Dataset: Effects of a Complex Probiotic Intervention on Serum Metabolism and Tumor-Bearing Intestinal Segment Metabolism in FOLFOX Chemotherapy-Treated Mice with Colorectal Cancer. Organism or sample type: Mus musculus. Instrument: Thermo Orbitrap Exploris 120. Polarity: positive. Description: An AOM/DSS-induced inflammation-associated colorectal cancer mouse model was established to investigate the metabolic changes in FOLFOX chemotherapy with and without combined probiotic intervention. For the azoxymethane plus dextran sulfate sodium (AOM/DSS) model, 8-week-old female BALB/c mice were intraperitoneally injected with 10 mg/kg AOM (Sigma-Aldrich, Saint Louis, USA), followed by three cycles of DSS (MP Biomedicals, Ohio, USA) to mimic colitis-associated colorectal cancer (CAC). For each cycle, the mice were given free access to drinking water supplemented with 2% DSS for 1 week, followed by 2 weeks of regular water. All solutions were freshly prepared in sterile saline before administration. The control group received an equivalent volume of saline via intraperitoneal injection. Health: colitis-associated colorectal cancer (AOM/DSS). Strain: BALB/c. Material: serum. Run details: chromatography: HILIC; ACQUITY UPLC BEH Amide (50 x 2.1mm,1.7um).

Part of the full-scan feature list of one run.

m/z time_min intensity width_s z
260.197 4.92 2.2e5 4 -
1090.917 4.92 1.6e5 11 -
971.820 4.92 1.1e5 11 -
973.488 4.92 9.6e4 16 -
253.096 4.92 8.8e4 17 -
875.840 4.92 5.5e4 14 -
1092.795 4.93 2.8e5 31 -
1093.045 4.93 2.4e5 18 -
876.141 4.93 1.8e5 19 -
319.161 4.93 1.7e5 20 -
876.540 4.93 1.6e5 4 -
971.708 4.93 1.6e5 14 -
157.108 4.93 1.4e5 24 -
874.639 4.93 1.4e5 4 -
874.438 4.93 1.2e5 13 -
1091.042 4.93 1.1e5 24 -
169.094 4.93 1.1e5 14 -
876.738 4.93 9.8e4 9 -
874.237 4.93 8.6e4 9 2
1038.646 4.93 8.5e4 11 -
876.639 4.93 8.3e4 18 -
969.481 4.93 7.7e4 5 -
147.105 4.93 6.6e4 18 -
130.098 4.95 3.0e5 26 -
1093.293 4.95 1.6e5 30 -
876.340 4.95 1.5e5 13 -
297.145 4.95 1.2e5 37 -
875.941 4.95 9.4e4 7 2
148.111 4.95 7.6e4 16 -
973.376 4.95 7.0e4 32 -
1091.292 4.95 6.5e4 22 -
190.157 4.95 5.7e4 13 -
176.116 4.96 7.9e5 24 1
175.129 4.96 3.6e5 15 -
131.090 4.96 1.7e5 17 -
1090.792 4.96 1.7e5 17 -
175.106 4.96 1.6e5 14 -
876.937 4.96 6.0e4 24 -
976.481 4.96 5.4e4 6 -
129.102 4.97 2.7e5 30 -
191.077 4.97 1.4e5 15 -
973.819 4.97 1.1e5 23 -
84.081 4.98 7.3e5 19 1
1093.169 4.98 2.0e5 33 -
876.041 4.98 1.4e5 14 -
144.102 4.98 1.3e5 29 -
214.647 4.98 9.4e4 4 -
1094.290 4.98 5.6e4 4 -
130.086 5.00 2.6e6 17 -
874.538 5.00 1.3e5 22 -
272.018 5.00 1.1e5 41 -
175.135 5.00 1.0e5 17 -
1096.288 5.00 7.1e4 11 -
161.129 5.02 2.1e6 13 1
357.250 5.02 9.9e5 5 1
208.156 5.02 2.0e5 12 -
179.129 5.02 1.4e5 4 -
876.840 5.02 7.3e4 10 -
223.045 5.02 5.9e4 85 -
1090.543 5.03 1.3e5 34 -
971.929 5.03 9.3e4 17 -
391.961 5.03 7.8e4 37 -
973.264 5.03 7.3e4 12 -
1039.022 5.03 6.9e4 21 -
175.132 5.05 1.6e5 18 -
263.176 5.05 5.8e4 98 -
185.128 5.06 6.0e4 29 -
369.250 5.07 2.3e5 5 1
973.708 5.07 9.4e4 30 -
175.143 5.10 7.8e5 9 1
309.166 5.11 1.4e6 27 1
151.626 5.11 3.9e5 6 2
298.187 5.12 3.4e5 11 1
74.060 5.14 5.0e5 65 -
72.081 5.14 3.3e5 85 -
152.071 5.14 1.6e5 116 -
228.090 5.14 1.0e5 35 -
151.062 5.14 9.7e4 118 -
109.076 5.15 1.1e5 75 -
108.044 5.15 5.6e4 44 -
197.989 5.16 9.2e4 56 -
316.188 5.19 6.5e4 20 -
317.115 5.19 5.3e4 47 -
290.269 5.20 1.3e5 98 1
275.278 5.20 1.2e5 72 -
246.243 5.20 6.3e4 29 -
127.098 5.20 5.6e4 26 -
206.152 5.21 2.1e5 10 -
175.129 5.21 1.8e5 10 -
301.141 5.21 1.2e5 42 -
202.180 5.21 1.1e5 106 -
83.060 5.23 1.3e6 83 -
616.177 5.25 1.3e5 18 1
230.248 5.25 5.4e4 14 -
151.123 5.27 7.8e4 32 -
122.081 5.28 9.2e5 73 -
191.154 5.28 7.8e4 19 -
114.066 5.29 7.4e5 98 -
120.081 5.29 1.5e5 28 -
250.178 5.29 1.2e5 52 -
165.139 5.29 7.8e4 25 -
146.081 5.31 1.9e5 96 1
177.139 5.31 9.0e4 23 -
276.207 5.35 6.0e4 16 -
106.065 5.35 5.7e4 33 -
122.081 5.43 8.6e5 11 -
130.159 5.43 4.5e5 16 1
260.212 5.45 9.2e4 17 -
183.149 5.45 6.2e4 21 -
246.197 5.50 7.8e4 22 -
250.988 5.51 1.0e5 24 -
445.185 5.65 5.6e4 41 -
338.342 5.68 2.4e5 25 1
647.460 5.72 1.3e5 22 -
648.463 5.76 6.1e4 21 -
74.097 5.96 1.5e6 8 -
102.128 5.97 7.8e5 6 -
88.076 5.97 6.8e5 9 -
